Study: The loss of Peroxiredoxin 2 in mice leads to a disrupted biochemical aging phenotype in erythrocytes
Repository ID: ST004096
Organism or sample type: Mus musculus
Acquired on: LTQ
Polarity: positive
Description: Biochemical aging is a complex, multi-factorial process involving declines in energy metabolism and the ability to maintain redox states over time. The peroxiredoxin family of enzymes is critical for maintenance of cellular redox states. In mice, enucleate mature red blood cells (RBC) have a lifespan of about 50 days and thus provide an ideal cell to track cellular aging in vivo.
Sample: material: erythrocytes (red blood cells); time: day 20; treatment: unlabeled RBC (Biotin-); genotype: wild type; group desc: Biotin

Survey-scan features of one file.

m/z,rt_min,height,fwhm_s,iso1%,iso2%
133.1,6.42,3.7e4,9,-,-
141.2,6.42,3.7e4,2,-,-
156.1,6.42,3.7e4,3,-,-
118.2,6.42,3.6e4,2,-,-
190.1,6.42,3.5e4,8,-,-
162.1,6.42,3.5e4,26,-,-
142.2,6.42,3.4e4,2,-,-
227.1,6.42,3.2e4,11,-,-
225.0,6.42,3.2e4,20,-,-
222.0,6.42,3.1e4,22,-,-
117.2,6.42,2.9e4,2,-,-
262.0,6.42,2.8e4,8,-,-
299.0,6.42,2.8e4,17,-,-
113.2,6.42,2.8e4,2,-,-
158.2,6.42,2.7e4,11,-,-
226.1,6.42,2.5e4,9,-,-
277.1,6.42,2.4e4,3,-,-
267.1,6.42,2.4e4,19,-,-
258.0,6.42,2.2e4,15,-,-
252.1,6.42,2.1e4,4,-,-
112.2,6.42,2.1e4,2,-,-
125.2,6.42,2.0e4,9,-,-
353.4,6.42,2.0e4,3,-,-
249.0,6.42,1.9e4,2,-,-
122.3,6.42,1.4e4,5,-,-
111.2,6.42,1.4e4,2,-,-
393.2,6.42,1.3e4,9,-,-
347.1,6.42,1.2e4,2,-,-
341.2,6.42,1.2e4,5,-,-
110.2,6.42,1.2e4,2,-,-
482.8,6.43,1.8e4,13,-,-
311.9,6.43,1.7e4,6,-,-
363.7,6.43,1.4e4,5,-,-
403.3,6.43,1.3e4,5,-,-
250.0,6.44,1.7e4,13,-,-
540.2,6.44,1.4e4,5,-,-
496.8,6.44,1.3e4,5,-,-
409.6,6.45,2.6e4,4,-,-
368.2,6.45,1.2e4,3,-,-
411.2,6.46,5.5e4,6,-,-
